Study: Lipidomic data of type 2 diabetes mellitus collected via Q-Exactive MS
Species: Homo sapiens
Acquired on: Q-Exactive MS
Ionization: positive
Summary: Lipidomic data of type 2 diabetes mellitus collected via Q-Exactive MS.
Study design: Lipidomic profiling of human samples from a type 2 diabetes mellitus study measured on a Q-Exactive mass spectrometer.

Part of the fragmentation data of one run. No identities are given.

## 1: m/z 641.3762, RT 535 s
strong (>30%): 116.9682 195.0361
medium (5-30%): 361.2323
weak (<5%): 92.0199 134.9783 196.0393

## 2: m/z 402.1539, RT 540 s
strong (>30%): 374.1467
medium (5-30%): 70.0532 83.0609 173.0211 212.0674 216.0634 241.0952 375.1481 402.1529
weak (<5%): 69.0455 84.0687 89.0600 105.0703 108.0812 120.0806 129.0178 136.0752 188.0680 200.0680 226.0687 229.0941 239.0791 257.0905 262.0852 267.0728

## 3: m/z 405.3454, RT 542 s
strong (>30%): 405.3427
medium (5-30%): 71.0865 92.0202 138.9590 195.0349 245.9090 346.3475
weak (<5%): 87.9287 116.9686 204.2401

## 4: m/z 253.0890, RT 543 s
strong (>30%): 59.0612 108.9268 116.9681 195.0361
medium (5-30%): 126.9369 132.9627 168.9837
weak (<5%): 150.9561 150.9733 193.0032

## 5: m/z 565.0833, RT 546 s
strong (>30%): 116.9681 195.0359 371.0539
medium (5-30%): 89.0602 268.9490 329.0073
weak (<5%): 118.9836 133.0643 133.0859 134.9784 159.0150 184.8553 192.8970 196.0395 310.9972 353.0428 372.0575 547.3294

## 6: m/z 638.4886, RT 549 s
strong (>30%): 120.0809 180.1017
medium (5-30%): 326.1620 414.3390 592.4227 593.4263 594.4208
weak (<5%): 57.0707 121.0848 181.1055 242.1051 243.0883

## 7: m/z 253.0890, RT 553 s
strong (>30%): 59.0612 108.9268 116.9682 195.0360
medium (5-30%): 126.9371 132.9631 168.9837
weak (<5%): 150.9555 193.0026 211.0310

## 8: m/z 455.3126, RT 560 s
strong (>30%): 413.2655 414.2703
medium (5-30%): 57.0706 71.0862 92.0238 301.1407
weak (<5%): 52.0357 58.0697 59.0611 125.0342 130.9975 217.8354 294.9132 333.4048

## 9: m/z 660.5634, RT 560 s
strong (>30%): 424.4871
medium (5-30%): 116.9681 195.0359 237.0826 425.4901
weak (<5%): 184.0731

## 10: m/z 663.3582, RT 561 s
strong (>30%): 217.0174 439.2015 469.3273 495.2648 607.3885
medium (5-30%): 57.0705 184.0734 195.0359 327.0775 383.1415 426.4948 470.3326 551.3267
weak (<5%): 80.9477 116.9678 227.8883 425.4910 496.2733

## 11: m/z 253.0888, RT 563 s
strong (>30%): 59.0612 108.9268 116.9682 195.0359
medium (5-30%): 126.9369 132.9631 168.9839
weak (<5%): 150.9553 211.0308

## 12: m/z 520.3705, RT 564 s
strong (>30%): 116.9681 195.0360
medium (5-30%): 60.0815 89.0602
weak (<5%): 59.0610 74.0970 133.0856 134.9787 152.9886 503.3038

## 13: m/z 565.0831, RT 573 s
strong (>30%): 116.9682 195.0360 371.0541
medium (5-30%): 268.9497 310.9966 329.0072
weak (<5%): 89.0602 118.9838 133.0863 134.9788 159.0148 184.8561 192.8976 196.0394 353.0434 370.4037 372.0566

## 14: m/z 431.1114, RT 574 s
strong (>30%): 116.9681 195.0361 237.0829
medium (5-30%): 92.0196 134.9787 167.0702
weak (<5%): 85.0653 90.9770 130.9614 152.9885 165.0907 167.8849 196.0384 239.0320

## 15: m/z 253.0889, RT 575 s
strong (>30%): 59.0612 108.9267 116.9681 195.0359
medium (5-30%): 92.0220 126.9371 132.9628 168.9839
weak (<5%): 150.9557 193.0027

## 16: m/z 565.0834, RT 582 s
strong (>30%): 116.9682 195.0361 371.0541
medium (5-30%): 89.0602 268.9494 310.9965 329.0074 370.4039
weak (<5%): 58.0660 118.9839 133.0857 134.9787 159.0150 184.8561 192.8977 196.0394 353.0430 372.0569

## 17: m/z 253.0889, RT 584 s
strong (>30%): 59.0612 108.9268 116.9681 195.0361
medium (5-30%): 126.9372 132.9630 168.9840
weak (<5%): 134.9783 150.9553 193.0029

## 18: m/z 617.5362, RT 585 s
strong (>30%): 292.2017 572.4781
medium (5-30%): 104.1074 208.1444 209.1282 218.1285 554.4669 573.4811 617.5367
weak (<5%): 57.0707 86.0969 125.0710 126.0550 184.0731

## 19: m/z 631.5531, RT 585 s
strong (>30%): 59.0612 292.2018 572.4785
medium (5-30%): 57.0707 208.1440 209.1283 218.1282 554.4649 573.4803 631.5570
weak (<5%): 60.0815 92.0195 125.0709 126.0550

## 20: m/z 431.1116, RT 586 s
strong (>30%): 116.9682 195.0361 237.0827
medium (5-30%): 92.0229 134.9786
weak (<5%): 85.0652 152.9891 238.0852 362.0302 371.0551

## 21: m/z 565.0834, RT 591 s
strong (>30%): 116.9682 195.0361 371.0540
medium (5-30%): 89.0603 268.9492 310.9967 329.0074 370.4044
weak (<5%): 58.0660 118.9838 133.0859 134.9786 159.0148 184.8557 192.8976 196.0400 353.0430 372.0569

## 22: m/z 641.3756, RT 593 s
strong (>30%): 116.9682 195.0361
medium (5-30%): 111.0920
weak (<5%): 134.9788 152.9895 196.0399

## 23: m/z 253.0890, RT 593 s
strong (>30%): 59.0612 108.9268 116.9682 195.0360
medium (5-30%): 126.9377 132.9630 168.9840
weak (<5%): 92.0229 211.0317

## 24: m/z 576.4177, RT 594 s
strong (>30%): 251.0463 307.1089 363.1714 419.2342 475.2967 520.3546
medium (5-30%): 57.0707 364.1751 476.3018 521.3577
weak (<5%): 252.0502 308.1120 420.2371

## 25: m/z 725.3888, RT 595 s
strong (>30%): 116.9681 195.0360
medium (5-30%): 184.0732
weak (<5%): 86.0970 134.9784 196.0395

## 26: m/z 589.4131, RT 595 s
strong (>30%): 59.0612
medium (5-30%): 60.0816 363.1719 534.3696 572.4789
weak (<5%): 251.0464 292.2011 307.1089 419.2334 475.2980 533.3499

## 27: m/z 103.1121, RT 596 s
strong (>30%): 53.0030 61.0292 74.0971
medium (5-30%): 58.0659 59.0500 60.0452 60.0532 60.0815 72.0816
weak (<5%): 53.9981 55.0186 67.9898 84.0812 86.0604

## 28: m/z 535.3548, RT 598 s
strong (>30%): 251.0462 307.1088 363.1713 419.2336 475.2965
medium (5-30%): 57.0707 60.0815 308.1120 364.1737 420.2371
weak (<5%): 92.0219 147.1168 252.0494 476.3010

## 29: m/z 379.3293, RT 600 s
strong (>30%): 83.0221 379.3290
medium (5-30%): 269.0023 296.3306 319.2975
weak (<5%): 92.0195

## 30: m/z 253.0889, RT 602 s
strong (>30%): 59.0612 116.9682 195.0360
weak (<5%): 108.9269 168.9839

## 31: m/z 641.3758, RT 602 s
strong (>30%): 116.9681 195.0360
medium (5-30%): 111.0919 361.2318 599.4277 600.4306
weak (<5%): 59.0610 104.1076 196.0389

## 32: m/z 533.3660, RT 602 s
strong (>30%): 116.9681 195.0360 235.0782
medium (5-30%): 59.0612 475.3127
weak (<5%): 134.9789

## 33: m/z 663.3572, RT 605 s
strong (>30%): 217.0176 469.3286
medium (5-30%): 57.0705 59.0611 184.0734 327.0779 383.1391 439.2020 470.3313 495.2663 551.3280 607.3889
weak (<5%): 469.3943

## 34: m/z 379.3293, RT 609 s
strong (>30%): 83.0222 379.3293
medium (5-30%): 296.3310 319.2979
weak (<5%): 71.0861 73.0292 84.0253 89.0604 92.0192 92.0243 99.1040 100.0760 195.0371 264.2692

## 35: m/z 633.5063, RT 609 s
strong (>30%): 633.5062
medium (5-30%): 92.0208 339.2507 353.2645
weak (<5%): 59.0610 77.9949 184.0733 190.9171 195.0364 436.2371 438.5060

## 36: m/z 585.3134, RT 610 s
strong (>30%): 116.9682 195.0359
medium (5-30%): 59.0612

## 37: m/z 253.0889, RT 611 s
strong (>30%): 59.0612 108.9269 116.9682 195.0360
medium (5-30%): 126.9372 132.9632 168.9839
weak (<5%): 150.9560 193.0027 211.0318

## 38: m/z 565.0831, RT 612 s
strong (>30%): 116.9681 195.0358 371.0536
medium (5-30%): 89.0602 268.9491 310.9969 329.0068
weak (<5%): 118.9834 133.0859 134.9783 159.0147 184.8561 192.8974 196.0389 353.0427 370.4011 372.0563 547.3311

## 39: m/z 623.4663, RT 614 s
strong (>30%): 326.1629 606.4390
medium (5-30%): 57.0707 242.1052 243.0890 607.4406
weak (<5%): 92.0196 159.0312 252.0896 522.3807 588.4268

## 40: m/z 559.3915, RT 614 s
strong (>30%): 335.1402 391.2025 447.2653 503.3282
medium (5-30%): 57.0707 185.0362 261.0671 279.0776 317.1298 504.3298
weak (<5%): 55.9256 392.2073 448.2685

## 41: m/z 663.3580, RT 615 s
strong (>30%): 217.0177 469.3283 495.2652
medium (5-30%): 59.0611 92.0238 184.0729 327.0761 383.1407 439.2026 470.3314 551.3288 607.3882
weak (<5%): 57.0707 92.0176 496.2684

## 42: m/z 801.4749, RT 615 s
strong (>30%): 116.9681 184.0732 195.0359
medium (5-30%): 86.0970 124.9997 185.0767
weak (<5%): 60.0814 120.0806

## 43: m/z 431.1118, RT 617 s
strong (>30%): 116.9682 195.0361 237.0827
medium (5-30%): 134.9785 165.0907
weak (<5%): 57.0707 69.0704 71.0863 83.0860 90.9771 92.0217 97.1016 152.9888 238.0862

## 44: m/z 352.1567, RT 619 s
strong (>30%): 324.1504
medium (5-30%): 58.0659 83.0612 92.0237 105.0702 109.0455 123.0240 138.0714 150.0714 179.0980 191.0977 212.0872 253.1128 266.1091 280.1241 281.1335 325.1542 352.1581
weak (<5%): 69.0452 70.0534 91.0549 108.0812 118.0654 120.0810 148.0557 162.0707 217.0781 239.0973

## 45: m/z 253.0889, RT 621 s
strong (>30%): 59.0612 108.9268 116.9681 195.0360
medium (5-30%): 126.9372 132.9628 168.9838
weak (<5%): 92.0191 193.0019

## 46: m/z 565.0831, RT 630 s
strong (>30%): 116.9682 195.0360 371.0541
medium (5-30%): 268.9495 310.9966 329.0072
weak (<5%): 85.0290 89.0602 118.9838 134.9786 159.0148 184.8555 192.8970 196.0392 353.0435 372.0581

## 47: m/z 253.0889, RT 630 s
strong (>30%): 59.0612 116.9682 195.0360
medium (5-30%): 108.9268 132.9628 168.9838
weak (<5%): 92.0184 92.0249 126.9371 150.9559 193.0022

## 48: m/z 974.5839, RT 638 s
strong (>30%): 184.0733
medium (5-30%): 86.0970 124.9999 780.5533 781.5543

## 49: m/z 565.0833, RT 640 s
strong (>30%): 116.9682 195.0360 371.0540
medium (5-30%): 89.0602 211.1803 268.9491 310.9966 329.0072
weak (<5%): 58.0660 118.9838 123.1170 133.0858 134.9791 138.0916 159.0146 184.8550 192.8984 196.0395 353.0421 372.0571

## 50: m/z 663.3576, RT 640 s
strong (>30%): 217.0178 469.3280 495.2655
medium (5-30%): 57.0706 92.0193 327.0770 383.1398 439.2013 470.3306 551.3268 607.3880
weak (<5%): 92.0254 103.9621 184.0734 329.1728 405.8698 460.2219 496.2700 608.3914

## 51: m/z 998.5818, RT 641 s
strong (>30%): 184.0732 804.5521
medium (5-30%): 86.0970 124.9999 805.5535
weak (<5%): 92.0190 146.9814 803.5364
